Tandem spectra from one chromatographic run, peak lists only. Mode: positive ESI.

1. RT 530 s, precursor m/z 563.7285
(115.072,235),(117.091,311),(244.169,259),(281.295,176),(282.279,360),(309.326,214),(310.310,342),(327.339,180),(561.326,999),(561.396,225)

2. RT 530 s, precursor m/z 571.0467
(81.028,127),(117.089,358),(149.043,104),(187.012,124),(215.145,146),(247.823,137),(487.342,153),(505.338,107),(568.385,117),(571.055,999)

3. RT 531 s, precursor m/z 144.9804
(121.965,999),(122.967,14),(123.963,31),(131.960,272),(144.981,425)

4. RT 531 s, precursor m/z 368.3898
(107.965,62),(200.201,166),(252.148,60),(331.897,60),(349.193,65),(349.318,94),(350.305,56),(351.206,73),(366.372,156),(368.392,999)

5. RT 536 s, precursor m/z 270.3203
(85.094,677),(121.096,580),(123.116,645),(156.002,677),(187.888,870),(189.109,999),(223.948,580)

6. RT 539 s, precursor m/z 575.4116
(81.031,264),(117.090,999),(175.133,251),(215.142,236),(233.179,229),(244.164,254),(273.185,280),(349.268,195),(573.357,270),(575.415,437)

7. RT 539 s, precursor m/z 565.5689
(117.090,231),(175.128,185),(282.279,939),(283.280,236),(299.307,267),(309.322,125),(310.312,775),(311.316,256),(563.370,92),(565.571,999)

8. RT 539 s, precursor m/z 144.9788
(103.952,10),(121.965,999),(122.968,21),(123.962,24),(131.960,295),(144.981,361)

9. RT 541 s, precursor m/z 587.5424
(81.032,315),(101.061,193),(115.113,144),(117.089,256),(165.088,182),(273.185,175),(559.012,161),(585.288,175),(585.391,238),(587.549,999)

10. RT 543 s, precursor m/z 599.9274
(87.042,375),(117.094,416),(178.114,335),(190.902,309),(227.201,349),(255.227,999),(316.214,248),(596.391,362),(597.451,235),(599.928,396)

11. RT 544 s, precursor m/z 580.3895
(117.089,176),(137.105,89),(215.139,83),(227.197,67),(233.177,72),(282.278,132),(424.265,59),(467.308,77),(493.301,64),(580.388,999)

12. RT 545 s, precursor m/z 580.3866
(87.041,145),(115.073,157),(117.091,393),(175.131,214),(255.216,157),(280.263,251),(282.276,327),(447.305,179),(577.384,280),(580.388,999)

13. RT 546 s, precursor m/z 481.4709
(225.245,108),(226.216,668),(238.177,102),(243.241,291),(282.282,999),(283.283,111),(299.306,157),(479.322,183),(479.532,121),(481.471,390)

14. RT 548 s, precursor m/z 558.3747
(87.042,617),(124.084,404),(171.965,340),(192.874,319),(247.849,351),(384.339,351),(507.342,319),(510.406,595),(556.371,531),(558.373,999)

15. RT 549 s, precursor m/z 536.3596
(187.952,99),(198.912,160),(254.253,130),(281.290,174),(282.279,999),(283.275,218),(299.302,260),(533.383,119),(534.600,135),(536.360,345)

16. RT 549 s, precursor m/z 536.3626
(133.083,63),(198.850,79),(198.909,63),(281.295,166),(282.276,999),(299.301,95),(318.801,77),(494.298,77),(534.517,65),(536.358,255)

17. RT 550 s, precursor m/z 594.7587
(87.042,166),(117.090,999),(157.100,231),(175.130,577),(186.125,298),(215.146,234),(233.172,402),(273.186,273),(310.312,290),(327.334,273)

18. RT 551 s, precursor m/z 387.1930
(122.066,195),(134.069,254),(184.896,186),(320.288,313),(341.191,271),(344.129,195),(385.208,203),(385.256,999),(385.345,220),(385.408,262)

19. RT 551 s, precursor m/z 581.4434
(87.041,100),(99.079,122),(117.089,177),(233.178,148),(282.278,187),(296.264,106),(331.238,91),(578.898,100),(579.555,280),(581.436,999)

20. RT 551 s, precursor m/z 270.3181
(90.056,50),(95.087,47),(142.081,43),(172.169,36),(191.141,42),(195.115,56),(228.258,36),(270.315,999)

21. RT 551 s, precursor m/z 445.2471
(107.968,120),(124.089,152),(131.081,161),(149.021,165),(181.957,120),(182.086,174),(292.826,147),(341.183,205),(400.235,205),(443.335,999)

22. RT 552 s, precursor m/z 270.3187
(86.105,736),(138.098,999),(154.118,920),(173.054,605),(235.205,710)

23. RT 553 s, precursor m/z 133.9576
(106.064,28),(122.967,29),(123.963,999),(133.957,205)

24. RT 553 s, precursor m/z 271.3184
(90.056,358),(152.945,228),(181.125,206),(189.993,206),(195.219,206),(212.128,337),(235.173,293),(254.098,293),(271.316,999)

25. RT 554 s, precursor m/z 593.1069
(115.075,155),(117.089,354),(157.105,189),(175.131,692),(186.125,391),(215.149,192),(310.309,999),(589.558,172),(590.410,223),(591.369,206)

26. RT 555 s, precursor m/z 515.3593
(84.042,999),(98.980,804),(190.901,666),(200.121,333),(268.185,563),(283.263,402),(479.335,459),(512.511,608),(513.353,563),(513.507,459)

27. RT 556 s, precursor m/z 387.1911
(85.096,271),(117.981,254),(143.012,305),(197.075,305),(231.897,262),(339.343,271),(341.137,313),(341.198,500),(385.202,254),(385.257,999)

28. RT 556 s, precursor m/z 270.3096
(85.101,999),(86.105,916),(175.989,888),(177.127,721),(177.161,750),(213.094,583),(227.256,971),(240.950,500)

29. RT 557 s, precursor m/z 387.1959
(136.042,45),(153.840,70),(190.904,34),(205.123,34),(223.068,38),(241.100,45),(341.195,80),(342.196,51),(385.255,389),(387.199,999)

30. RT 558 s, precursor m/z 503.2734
(97.099,324),(172.997,231),(234.178,222),(291.178,296),(317.083,222),(415.229,213),(458.273,324),(459.349,305),(461.397,204),(501.326,999)

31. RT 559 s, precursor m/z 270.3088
(85.101,555),(99.115,805),(132.984,527),(148.086,777),(148.951,999),(233.076,472),(268.262,500)

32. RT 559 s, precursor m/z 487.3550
(160.119,81),(190.894,65),(230.023,74),(286.250,87),(319.131,74),(371.252,71),(403.733,81),(466.223,71),(484.379,143),(487.357,999)

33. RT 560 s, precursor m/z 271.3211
(135.112,500),(148.084,574),(156.017,999),(173.089,574),(254.245,699)

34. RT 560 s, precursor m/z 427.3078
(81.073,70),(131.960,88),(267.171,35),(336.321,53),(340.273,62),(380.308,47),(382.101,60),(383.239,45),(386.986,43),(427.304,999)

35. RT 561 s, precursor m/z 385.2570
(96.087,128),(111.113,124),(191.046,128),(257.053,101),(338.335,213),(341.199,159),(383.215,101),(383.277,616),(383.439,97),(385.262,999)

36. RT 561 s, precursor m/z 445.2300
(151.069,62),(165.087,75),(203.112,70),(283.137,70),(311.285,62),(340.785,60),(399.234,226),(443.280,154),(443.332,604),(445.237,999)

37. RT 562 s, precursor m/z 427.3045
(90.973,46),(98.105,41),(121.082,57),(209.901,57),(369.296,40),(382.055,57),(423.724,48),(425.217,45),(425.429,56),(427.306,999)

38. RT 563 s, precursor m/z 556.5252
(177.120,248),(203.127,302),(270.281,456),(447.742,355),(538.518,764),(539.536,469),(553.388,268),(554.371,751),(554.420,349),(556.530,999)

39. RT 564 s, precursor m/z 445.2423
(240.237,38),(266.001,41),(289.272,55),(299.154,51),(399.241,91),(413.919,53),(427.351,37),(443.301,215),(443.338,223),(445.238,999)

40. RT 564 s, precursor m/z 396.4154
(90.973,63),(150.132,69),(172.166,77),(184.889,74),(199.143,94),(231.094,100),(335.259,69),(341.223,74),(394.221,77),(396.415,999)

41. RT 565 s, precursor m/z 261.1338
(92.980,36),(104.990,34),(138.105,32),(165.108,32),(174.078,54),(175.063,43),(207.164,46),(259.077,52),(259.292,39),(261.130,999)

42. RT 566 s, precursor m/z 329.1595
(83.087,52),(90.973,52),(107.083,46),(263.893,54),(272.022,52),(284.899,42),(288.313,48),(290.833,44),(327.225,79),(329.156,999)

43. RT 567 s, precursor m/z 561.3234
(124.086,74),(165.088,69),(282.279,260),(310.308,174),(522.531,76),(558.544,84),(559.383,823),(559.440,67),(559.516,125),(561.326,999)

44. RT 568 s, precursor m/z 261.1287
(121.104,77),(144.982,52),(161.073,50),(171.036,82),(180.875,61),(200.160,59),(251.912,50),(261.129,999)

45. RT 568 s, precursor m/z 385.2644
(105.066,93),(170.147,108),(216.096,108),(267.126,131),(279.278,135),(321.198,93),(321.317,139),(338.336,150),(341.191,332),(383.275,999)

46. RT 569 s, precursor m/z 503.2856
(117.091,49),(217.100,62),(399.233,78),(401.265,55),(411.216,50),(458.306,55),(501.257,49),(501.338,53),(501.384,97),(503.282,999)

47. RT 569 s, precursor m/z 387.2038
(81.071,190),(311.154,255),(317.154,248),(327.210,219),(341.200,635),(353.980,211),(385.151,321),(385.255,824),(385.295,999),(385.352,226)

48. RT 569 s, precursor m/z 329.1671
(90.974,749),(113.080,749),(124.088,749),(162.897,749),(171.078,905),(239.005,718),(241.284,749),(249.251,718),(263.234,937),(283.147,999)

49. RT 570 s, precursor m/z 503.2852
(152.113,64),(246.124,75),(334.989,58),(399.236,108),(434.927,64),(457.283,73),(458.292,64),(500.362,75),(501.340,154),(503.286,999)

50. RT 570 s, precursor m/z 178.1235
(91.050,143),(119.049,102),(120.050,39),(178.120,999)

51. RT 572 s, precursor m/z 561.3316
(99.079,66),(117.092,63),(281.300,80),(282.278,207),(310.307,122),(480.316,82),(559.289,77),(559.319,111),(559.385,999),(559.522,319)

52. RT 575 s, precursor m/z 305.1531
(138.897,47),(211.127,61),(237.211,89),(289.131,81),(303.106,106),(303.143,148),(305.156,999)

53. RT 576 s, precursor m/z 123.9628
(83.059,21),(105.953,14),(116.970,9),(121.964,16),(123.962,999)

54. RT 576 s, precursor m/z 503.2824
(127.144,71),(164.934,81),(208.965,107),(229.767,81),(307.194,76),(457.279,128),(459.321,81),(501.330,157),(501.389,100),(503.282,999)

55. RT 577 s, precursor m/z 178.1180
(91.052,999),(119.042,916),(123.046,479),(133.061,729),(135.100,562),(160.099,646)

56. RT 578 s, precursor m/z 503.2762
(213.170,382),(216.922,367),(335.213,382),(339.159,367),(340.264,441),(355.260,382),(415.205,411),(438.193,397),(501.330,999),(501.390,720)

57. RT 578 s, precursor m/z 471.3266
(101.096,35),(103.071,44),(151.111,34),(190.897,32),(193.126,54),(241.148,38),(359.199,39),(468.991,49),(469.349,128),(471.329,999)

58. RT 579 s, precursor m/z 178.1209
(91.053,86),(119.048,327),(137.086,100),(152.103,121),(163.064,103),(178.124,999)

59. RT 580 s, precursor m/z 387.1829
(216.921,232),(218.919,101),(219.008,92),(222.974,95),(284.808,77),(341.201,196),(342.169,86),(342.204,119),(385.253,999),(385.294,467)

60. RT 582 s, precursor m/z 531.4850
(267.058,22),(346.158,20),(369.227,26),(401.322,21),(465.011,33),(485.308,26),(489.802,35),(497.400,26),(529.404,23),(531.489,999)

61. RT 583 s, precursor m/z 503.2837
(176.065,52),(203.180,60),(336.989,47),(361.091,43),(400.253,47),(419.002,58),(457.272,103),(501.336,120),(501.372,100),(503.283,999)

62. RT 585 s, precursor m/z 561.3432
(124.089,47),(282.283,47),(310.314,147),(450.855,51),(457.273,50),(522.697,48),(558.365,68),(559.380,999),(559.462,65),(559.521,303)

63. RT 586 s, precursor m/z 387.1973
(175.038,41),(175.146,51),(185.164,36),(240.982,38),(242.103,58),(341.197,159),(385.208,51),(385.257,225),(385.286,131),(387.200,999)

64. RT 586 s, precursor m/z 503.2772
(82.942,101),(91.054,67),(197.097,76),(350.118,74),(436.970,63),(457.282,67),(485.287,63),(501.348,168),(501.379,212),(503.284,999)

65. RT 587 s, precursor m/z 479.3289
(98.984,289),(107.964,90),(140.967,100),(173.020,93),(233.151,96),(237.107,107),(243.899,100),(477.265,93),(477.319,217),(479.326,999)

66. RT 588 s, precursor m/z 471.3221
(89.062,969),(243.285,787),(277.143,848),(311.128,878),(336.789,727),(341.941,787),(424.742,999),(468.336,848),(468.414,969),(469.301,878)

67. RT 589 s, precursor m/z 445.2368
(162.996,41),(226.034,35),(280.164,51),(312.968,74),(354.231,36),(399.232,73),(400.235,44),(443.297,188),(443.333,365),(445.240,999)

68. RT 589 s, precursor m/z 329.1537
(90.979,381),(124.091,381),(162.904,254),(183.063,539),(215.049,349),(270.320,317),(283.144,539),(327.154,333),(327.240,999)

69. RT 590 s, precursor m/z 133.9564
(90.935,21),(100.943,18),(121.964,17),(122.969,52),(123.903,15),(123.963,999),(133.960,289)

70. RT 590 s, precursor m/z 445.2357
(107.968,89),(149.059,65),(216.919,82),(378.967,57),(389.259,76),(390.157,58),(399.234,146),(442.004,46),(443.327,426),(445.238,999)

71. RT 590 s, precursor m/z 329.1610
(95.084,325),(158.964,375),(201.117,275),(207.211,375),(235.166,400),(257.125,425),(283.145,599),(312.300,325),(327.211,999),(327.257,500)

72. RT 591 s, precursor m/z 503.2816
(87.043,57),(191.771,54),(294.212,55),(427.242,61),(457.279,77),(458.268,46),(459.242,52),(501.331,137),(501.377,184),(503.282,999)

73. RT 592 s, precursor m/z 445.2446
(80.945,40),(107.966,44),(208.886,40),(399.193,44),(399.231,63),(400.250,46),(427.397,54),(443.295,271),(443.341,153),(445.242,999)

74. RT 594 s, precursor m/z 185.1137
(117.980,60),(142.157,60),(171.104,83),(185.114,999)

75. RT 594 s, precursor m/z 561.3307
(169.064,46),(299.311,52),(457.284,47),(515.322,52),(519.254,67),(521.264,50),(559.377,731),(559.519,399),(559.716,48),(561.323,999)

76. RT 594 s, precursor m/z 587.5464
(131.021,59),(216.924,92),(248.874,61),(321.261,55),(352.902,65),(363.016,59),(558.015,84),(584.061,70),(585.214,72),(587.550,999)

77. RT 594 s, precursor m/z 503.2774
(83.080,48),(88.997,39),(119.084,39),(183.939,40),(289.041,39),(405.946,37),(437.954,39),(466.880,36),(501.349,185),(503.283,999)

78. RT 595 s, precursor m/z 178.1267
(91.052,169),(119.049,999),(121.066,288),(159.963,169)

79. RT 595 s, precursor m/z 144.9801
(121.965,999),(122.967,15),(123.963,28),(131.960,292),(144.981,404)

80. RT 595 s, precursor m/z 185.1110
(125.133,56),(143.962,74),(160.960,65),(185.113,999)

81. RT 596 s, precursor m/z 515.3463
(206.110,48),(209.113,39),(256.274,63),(349.272,43),(451.243,45),(455.326,46),(469.308,43),(512.393,42),(512.497,69),(515.353,999)

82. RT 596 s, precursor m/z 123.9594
(82.931,11),(108.064,9),(120.938,12),(121.967,16),(123.962,999)

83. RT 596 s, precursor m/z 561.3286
(145.082,76),(163.002,84),(281.288,69),(310.312,86),(515.317,153),(519.269,77),(559.107,64),(559.379,999),(559.519,368),(561.327,968)

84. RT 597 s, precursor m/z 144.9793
(103.955,11),(121.965,999),(122.967,14),(123.963,26),(131.960,266),(144.981,387)

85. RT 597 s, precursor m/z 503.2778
(175.035,48),(226.116,61),(346.962,56),(437.193,54),(458.272,66),(500.973,54),(501.305,74),(501.333,104),(501.376,128),(503.279,999)

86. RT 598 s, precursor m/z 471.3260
(95.017,31),(107.974,38),(172.135,35),(210.952,33),(234.959,37),(316.984,44),(383.131,37),(411.277,45),(456.269,41),(471.329,999)

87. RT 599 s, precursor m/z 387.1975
(90.975,32),(178.125,37),(287.130,43),(295.183,31),(300.157,35),(318.991,53),(341.183,62),(385.256,284),(385.295,106),(387.199,999)

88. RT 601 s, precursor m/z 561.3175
(282.280,114),(299.146,48),(299.305,51),(310.306,92),(357.190,65),(515.319,101),(519.257,56),(559.381,675),(559.518,275),(561.326,999)

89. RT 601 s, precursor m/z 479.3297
(151.041,108),(181.957,116),(184.984,97),(355.191,105),(357.206,97),(396.079,97),(477.246,97),(477.307,238),(477.410,88),(479.326,999)

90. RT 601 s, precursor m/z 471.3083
(167.053,366),(191.182,366),(265.047,521),(289.798,366),(312.941,394),(411.195,380),(423.125,380),(423.337,605),(468.416,999),(469.339,731)

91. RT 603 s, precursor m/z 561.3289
(90.977,56),(282.276,83),(300.169,65),(310.310,83),(515.318,172),(519.272,64),(559.382,999),(559.453,65),(559.516,543),(561.329,955)

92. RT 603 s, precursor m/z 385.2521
(83.084,62),(107.084,76),(162.910,66),(216.922,64),(283.152,107),(316.937,66),(341.174,64),(383.274,999),(383.441,72),(385.255,563)

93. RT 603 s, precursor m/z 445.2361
(216.922,58),(289.176,36),(311.124,38),(312.124,36),(371.138,40),(384.250,38),(399.230,102),(443.301,236),(443.337,293),(445.239,999)

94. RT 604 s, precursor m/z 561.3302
(80.948,46),(183.057,73),(282.277,100),(310.309,93),(490.487,57),(515.328,92),(516.321,108),(559.380,814),(559.518,437),(561.324,999)

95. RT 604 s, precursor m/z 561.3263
(80.948,40),(282.276,66),(330.843,41),(360.900,45),(391.256,40),(490.236,57),(519.263,65),(559.381,905),(559.516,412),(561.323,999)

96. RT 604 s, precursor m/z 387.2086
(82.942,63),(167.069,91),(177.108,66),(251.044,63),(287.153,63),(341.190,102),(355.068,72),(371.239,63),(385.178,61),(385.256,999)

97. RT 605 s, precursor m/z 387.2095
(87.042,165),(193.086,130),(195.046,145),(266.092,110),(300.972,135),(341.195,679),(373.214,195),(384.982,155),(385.221,549),(385.257,999)

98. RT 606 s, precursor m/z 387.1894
(133.083,151),(158.964,132),(219.059,132),(256.087,118),(298.758,165),(341.194,250),(344.216,123),(385.190,156),(385.255,994),(385.295,999)

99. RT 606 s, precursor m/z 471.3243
(80.948,44),(88.999,44),(109.101,44),(156.107,44),(186.148,42),(301.010,45),(468.418,60),(469.246,45),(469.362,50),(471.330,999)

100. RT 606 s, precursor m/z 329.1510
(90.976,191),(204.978,72),(211.111,85),(228.125,78),(262.916,75),(268.261,88),(283.152,106),(286.979,91),(327.256,116),(329.155,999)

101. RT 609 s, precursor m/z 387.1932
(157.087,51),(175.093,37),(204.981,54),(212.141,40),(216.921,34),(286.183,42),(341.194,64),(342.767,37),(385.252,346),(387.198,999)

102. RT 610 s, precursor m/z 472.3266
(133.083,195),(238.959,188),(318.172,239),(402.965,232),(406.317,188),(427.246,181),(467.969,217),(470.317,195),(470.373,232),(472.332,999)

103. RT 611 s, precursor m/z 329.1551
(90.975,226),(190.901,87),(236.967,67),(281.169,61),(283.152,171),(327.097,61),(327.135,64),(327.219,113),(327.245,116),(329.155,999)

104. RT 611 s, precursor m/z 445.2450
(90.975,48),(175.026,31),(311.294,40),(335.185,31),(397.311,44),(398.993,37),(404.974,39),(443.300,88),(443.336,192),(445.241,999)

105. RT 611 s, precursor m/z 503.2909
(90.974,41),(399.235,60),(412.289,43),(420.001,43),(437.979,61),(438.202,58),(457.267,55),(460.154,43),(501.331,173),(503.285,999)

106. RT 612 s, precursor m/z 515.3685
(121.061,517),(214.973,551),(281.067,551),(284.870,620),(318.901,723),(379.000,603),(381.800,637),(469.311,740),(479.324,740),(513.375,999)

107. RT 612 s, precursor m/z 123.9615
(83.058,18),(100.949,10),(105.934,7),(105.949,7),(108.133,7),(110.942,8),(115.952,6),(123.963,999)

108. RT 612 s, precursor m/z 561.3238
(244.858,51),(366.279,51),(469.321,57),(515.314,76),(516.337,80),(559.280,80),(559.326,51),(559.380,913),(559.518,410),(561.326,999)

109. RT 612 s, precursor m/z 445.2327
(140.069,142),(181.948,142),(191.027,118),(232.037,133),(304.969,118),(399.233,384),(400.241,161),(443.219,128),(443.292,810),(443.329,999)

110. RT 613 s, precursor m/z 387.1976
(162.014,39),(213.008,26),(219.129,27),(237.060,24),(283.148,31),(312.157,27),(328.981,25),(341.199,84),(385.257,288),(387.197,999)

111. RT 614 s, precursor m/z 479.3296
(87.042,86),(106.945,75),(205.177,75),(208.962,73),(311.126,96),(344.999,75),(361.206,83),(459.836,91),(477.251,108),(479.324,999)

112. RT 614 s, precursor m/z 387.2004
(90.974,94),(283.114,72),(283.159,110),(340.825,83),(341.193,404),(385.184,83),(385.243,225),(385.294,254),(385.343,101),(387.197,999)

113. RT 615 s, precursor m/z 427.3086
(90.978,107),(122.067,52),(154.988,57),(190.902,47),(227.945,49),(266.972,47),(277.171,60),(386.970,49),(425.317,72),(427.304,999)

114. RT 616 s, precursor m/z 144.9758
(121.965,999),(122.968,15),(123.962,27),(131.960,279)

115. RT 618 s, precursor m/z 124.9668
(82.937,312),(89.962,234),(124.964,999)

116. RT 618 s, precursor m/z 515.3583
(129.092,66),(167.154,80),(183.074,64),(227.014,68),(279.088,71),(372.362,64),(512.376,71),(513.302,66),(513.339,71),(515.354,999)

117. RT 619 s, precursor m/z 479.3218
(90.977,70),(167.072,56),(175.032,58),(226.944,48),(311.007,60),(311.129,150),(436.982,86),(476.981,60),(477.312,76),(479.324,999)

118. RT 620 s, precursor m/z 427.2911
(90.976,444),(158.964,648),(254.131,463),(261.069,370),(281.286,463),(320.388,444),(358.850,481),(425.206,999),(425.289,685),(425.353,537)

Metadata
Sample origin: Homo sapiens
MS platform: maXis
Study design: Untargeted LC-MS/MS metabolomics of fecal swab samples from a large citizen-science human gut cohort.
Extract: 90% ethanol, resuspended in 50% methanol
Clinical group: healthy
Material: feces
Dataset: AmericanGut3K dataset
Accession: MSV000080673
